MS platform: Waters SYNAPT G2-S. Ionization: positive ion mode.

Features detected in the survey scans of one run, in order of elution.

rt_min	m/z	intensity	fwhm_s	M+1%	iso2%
5.25	180.066	3.4e2	23	-	-
5.31	233.078	1.3e3	20	-	-
5.31	301.076	1.2e3	16	-	-
5.31	158.961	9.8e2	125	-	-
5.31	393.148	6.7e2	28	-	-
5.31	309.178	4.2e2	15	-	-
5.31	101.941	2.9e2	33	-	-
5.37	254.022	2.5e3	23	-	-
5.37	239.058	2.3e3	36	-	-
5.37	288.215	2.3e3	16	-	-
5.37	217.120	1.4e3	12	-	-
5.37	153.022	1.4e3	16	-	-
5.37	245.076	1.3e3	28	-	-
5.37	115.965	1.1e3	202	-	-
5.37	255.029	8.5e2	28	-	-
5.37	210.033	7.5e2	65	-	-
5.37	141.959	7.4e2	45	-	-
5.37	461.138	6.2e2	20	-	-
5.37	413.177	5.0e2	28	-	-
5.37	207.109	3.1e2	40	-	-
5.37	208.017	2.6e2	28	-	-
5.37	179.063	2.5e2	33	-	-
5.45	431.187	2.8e3	45	-	-
5.45	171.063	2.4e3	28	-	-
5.45	163.074	9.6e2	16	-	-
5.45	299.126	7.1e2	28	-	-
5.45	440.074	5.1e2	28	-	-
5.50	137.987	3.4e3	105	11	-
5.50	401.176	3.3e3	16	-	-
5.50	291.119	1.6e3	20	-	-
5.50	137.096	1.4e3	20	-	-
5.50	201.955	1.2e3	195	-	-
5.50	296.147	6.7e2	37	-	-
5.50	122.027	5.4e2	25	-	-
5.58	167.917	1.4e3	145	-	-
5.58	431.126	5.6e2	40	-	-
5.58	229.140	5.2e2	73	-	-
5.58	195.069	4.2e2	20	-	-
5.58	139.007	3.2e2	32	-	-
5.64	295.163	1.6e3	28	-	-
